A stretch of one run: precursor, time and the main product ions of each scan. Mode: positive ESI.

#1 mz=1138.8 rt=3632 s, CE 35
{"MZ": [1123.3, 1120.8, 1117.0, 1108.9, 1102.5, 1094.8, 1080.0, 1071.3, 1070.0, 1049.2, 1025.1, 899.4, 865.4, 845.5, 813.5, 809.2, 687.3, 596.7],
 "int": [212, 999, 261, 257, 377, 159, 191, 407, 245, 215, 256, 162, 129, 238, 300, 155, 140, 144]}

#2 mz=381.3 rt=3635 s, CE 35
{"MZ": [381.3, 365.3, 364.0, 363.2, 361.0, 352.8, 351.3, 340.0, 337.1, 335.1, 325.1, 321.4, 319.1, 309.6, 305.0, 296.4, 283.3, 267.2],
 "int": [115, 68, 120, 999, 78, 103, 39, 53, 65, 61, 71, 58, 37, 57, 38, 45, 50, 48]}

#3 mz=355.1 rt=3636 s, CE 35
{"MZ": [337.1, 336.3, 327.1, 326.2, 311.2, 299.0, 291.1, 284.8, 269.1, 267.0],
 "int": [185, 113, 71, 44, 37, 31, 57, 127, 34, 999]}

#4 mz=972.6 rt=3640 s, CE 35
{"MZ": [955.4, 954.5, 953.8, 939.9, 937.3, 927.2, 926.1, 858.4, 856.4, 807.2, 798.4, 717.5, 707.8, 596.3, 595.1, 567.7, 467.4, 380.9],
 "int": [683, 999, 771, 397, 496, 462, 635, 520, 441, 604, 358, 492, 494, 582, 393, 447, 350, 488]}

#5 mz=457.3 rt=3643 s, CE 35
{"MZ": [457.6, 440.3, 439.3, 438.6, 437.0, 429.1, 416.1, 415.3, 412.9, 411.1, 409.1, 397.1, 395.0, 384.5, 371.0, 355.9, 353.4, 310.8],
 "int": [164, 145, 999, 588, 109, 280, 205, 106, 109, 347, 187, 268, 230, 188, 137, 109, 106, 115]}

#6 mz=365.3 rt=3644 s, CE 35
{"MZ": [347.1, 345.2, 337.2, 324.1, 321.2, 319.4, 318.8, 302.3, 301.3, 283.0, 279.1, 266.2, 265.1, 252.0, 240.8, 224.0, 222.9, 209.9],
 "int": [737, 104, 115, 95, 99, 125, 101, 112, 306, 67, 90, 82, 118, 128, 119, 142, 999, 159]}

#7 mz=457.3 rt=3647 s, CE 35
{"MZ": [448.7, 447.9, 440.3, 439.0, 438.0, 437.0, 429.0, 421.4, 416.6, 415.4, 413.1, 411.2, 410.1, 401.9, 384.8, 368.3, 331.2, 327.3],
 "int": [115, 70, 180, 999, 135, 312, 265, 130, 115, 127, 238, 69, 81, 91, 71, 85, 66, 76]}

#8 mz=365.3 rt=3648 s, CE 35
{"MZ": [347.3, 346.7, 345.1, 337.2, 330.3, 325.3, 324.0, 319.1, 308.4, 301.2, 299.2, 297.3, 252.1, 240.8, 237.1, 224.0, 222.9, 209.8],
 "int": [553, 510, 95, 246, 87, 84, 164, 148, 92, 321, 95, 96, 106, 190, 123, 199, 999, 201]}

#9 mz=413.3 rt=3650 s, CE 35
{"MZ": [396.1, 395.2, 393.0, 385.2, 384.3, 377.3, 376.4, 372.3, 370.0, 368.9, 367.2, 354.0, 351.3, 330.1, 325.2, 323.1, 301.3, 175.2],
 "int": [227, 999, 210, 253, 80, 87, 309, 60, 80, 129, 69, 59, 62, 58, 119, 49, 122, 51]}

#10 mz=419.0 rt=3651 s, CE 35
{"MZ": [403.2, 402.6, 401.1, 400.4, 399.1, 391.2, 390.2, 387.2, 383.5, 377.3, 375.6, 374.4, 373.3, 361.3, 350.9, 330.0, 283.0, 227.4],
 "int": [153, 103, 999, 205, 113, 117, 52, 35, 38, 107, 34, 49, 52, 33, 62, 52, 47, 40]}

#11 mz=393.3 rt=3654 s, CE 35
{"MZ": [376.3, 375.5, 374.8, 373.3, 364.8, 352.1, 350.2, 349.2, 348.4, 347.1, 345.1, 337.0, 335.2, 317.2, 313.2, 311.2, 308.6, 281.3],
 "int": [276, 685, 999, 259, 128, 677, 145, 129, 103, 144, 115, 418, 102, 104, 160, 144, 173, 420]}

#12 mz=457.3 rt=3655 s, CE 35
{"MZ": [440.1, 439.2, 438.4, 436.9, 432.2, 430.0, 421.1, 415.6, 413.2, 412.3, 411.6, 410.2, 409.2, 396.5, 380.9, 342.4, 327.0, 302.2],
 "int": [359, 999, 678, 403, 93, 106, 168, 255, 122, 141, 388, 118, 240, 181, 104, 100, 290, 133]}

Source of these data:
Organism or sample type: Homo sapiens
Acquired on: Thermo LTQ XL
Treatment: exercise on treadmill
Method: gel loaded with 175ug_Peptide
Fraction: gel slice 9
Material: sweat
This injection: chromatography: Reversed phase; Easy-Spray PepMap 50µm x 150µm, 100Å, 2µm
Dataset: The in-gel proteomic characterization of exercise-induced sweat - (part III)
